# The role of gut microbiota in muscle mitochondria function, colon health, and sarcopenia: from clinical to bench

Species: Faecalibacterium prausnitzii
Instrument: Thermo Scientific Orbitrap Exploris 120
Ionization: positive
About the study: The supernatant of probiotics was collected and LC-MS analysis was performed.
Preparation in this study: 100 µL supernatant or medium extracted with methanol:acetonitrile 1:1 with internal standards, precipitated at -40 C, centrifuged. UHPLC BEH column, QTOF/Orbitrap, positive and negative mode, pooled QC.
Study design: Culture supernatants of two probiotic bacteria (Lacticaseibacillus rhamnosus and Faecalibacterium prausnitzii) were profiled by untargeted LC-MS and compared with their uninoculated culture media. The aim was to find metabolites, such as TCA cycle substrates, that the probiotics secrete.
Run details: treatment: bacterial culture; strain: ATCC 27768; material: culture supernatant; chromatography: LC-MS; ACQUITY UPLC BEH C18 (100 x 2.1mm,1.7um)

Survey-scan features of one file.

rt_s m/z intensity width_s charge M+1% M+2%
163 235.1 1.1e7 5 - - -
163 330.2 5.1e6 3 1 23 -
165 221.2 7.7e7 4 1 11 -
165 330.1 1.2e7 3 1 10 -
165 118.1 3.1e8 4 1 5 -
165 235.2 1.7e8 3 1 10 -
165 352.2 6.3e6 3 - - -
166 257.1 6.9e6 3 - - -
167 387.3 7.1e6 3 1 18 -
167 246.2 6.8e6 3 - - -
167 263.1 4.6e6 3 - - -
167 86.1 1.6e8 4 1 6 -
167 247.2 4.0e7 4 1 11 -
167 647.4 1.2e7 4 1 34 9
167 252.1 7.3e6 3 - - -
167 203.1 5.0e6 3 1 8 -
168 132.1 3.6e8 3 1 6 -
168 530.3 1.8e8 4 1 31 6
168 397.2 2.2e7 3 1 22 -
168 528.3 1.4e7 3 - - -
168 552.3 1.3e7 3 - - -
168 553.3 8.2e6 7 1 30 -
168 419.2 3.9e6 3 - - -
169 270.2 7.8e6 5 1 11 -
169 368.2 5.0e6 3 1 17 -
169 130.1 7.1e6 12 - - -
169 589.3 5.2e6 3 1 34 -
169 659.4 5.1e6 3 - - -
170 711.4 5.4e6 3 1 40 -
171 279.1 1.2e7 6 - - -
171 330.2 6.4e6 4 - - -
171 470.3 4.9e6 5 - - -
171 652.4 3.3e8 4 1 36 8
171 150.1 1.6e8 2 1 5 4
171 242.2 2.3e7 3 1 15 4
171 72.5 1.3e7 4 - - -
171 266.1 1.3e7 3 - - -
171 237.1 5.9e6 3 - - -
171 479.2 5.6e6 3 1 23 -
171 253.1 5.2e6 3 - - -
171 72.6 4.5e6 4 - - -
172 674.4 7.5e7 4 1 32 8
172 189.1 5.0e7 3 1 8 -
172 805.4 3.4e7 3 1 42 16
172 133.0 2.7e7 4 - - -
172 690.4 1.2e7 4 1 35 14
172 781.5 8.3e6 4 1 46 -
172 239.1 6.5e6 3 - - -
172 769.5 5.2e6 5 1 36 -
172 320.2 5.0e6 3 - - -
173 518.3 5.2e6 4 - - -
173 601.3 4.2e6 5 1 46 -
173 138.1 2.0e7 3 1 7 -
173 304.2 6.7e6 3 1 15 -
175 1100.6 3.5e7 3 1 69 24
175 576.3 2.2e7 9 1 30 6
175 175.1 1.8e7 3 1 7 -
175 442.3 8.4e6 5 1 23 -
175 1122.6 7.6e6 3 1 63 -
175 411.3 6.3e6 3 1 22 -
177 215.1 1.1e8 3 1 11 -
177 260.2 1.1e8 3 1 12 1
177 205.1 3.2e7 4 1 8 -
177 470.3 1.9e7 5 1 25 -
177 212.1 1.7e7 3 1 10 -
177 519.3 6.4e6 3 1 23 -
177 380.2 4.8e6 3 1 16 -
177 282.1 4.3e6 3 - - -
178 256.2 1.8e7 3 1 11 -
178 486.3 5.6e6 5 1 24 -
178 402.2 4.4e6 3 1 21 -
179 286.2 9.1e6 5 1 13 -
179 631.3 9.0e6 4 1 33 7
179 376.2 8.1e6 3 1 21 -
180 246.1 8.8e7 5 1 11 -
180 753.4 1.1e7 3 1 40 10
180 276.2 9.7e6 3 1 17 15
180 775.4 4.5e6 3 1 33 -
181 366.2 1.4e8 3 1 18 2
181 617.3 8.5e6 4 1 32 -
181 698.4 7.4e6 6 1 35 -
181 723.4 4.1e6 3 1 43 -
181 268.1 3.7e6 5 - - -
181 118.1 2.5e8 3 1 6 -
181 72.1 1.1e8 3 1 5 -
181 269.2 1.0e8 3 1 12 1
181 706.3 1.3e7 3 1 39 13
181 316.2 8.2e6 3 1 15 20
181 306.2 4.8e6 3 - - -
182 254.2 3.1e8 3 1 15 -
183 182.1 6.7e7 3 1 9 -
183 165.1 1.7e7 3 - - -
183 136.1 4.5e6 3 - - -
183 736.4 8.4e6 3 1 37 -
183 217.2 6.7e6 3 - - -
183 371.2 5.7e6 5 1 16 24
183 245.1 5.7e6 3 - - -
183 310.1 4.6e6 3 1 16 -
184 614.3 5.0e6 3 1 31 -
184 372.9 4.8e6 3 - - -
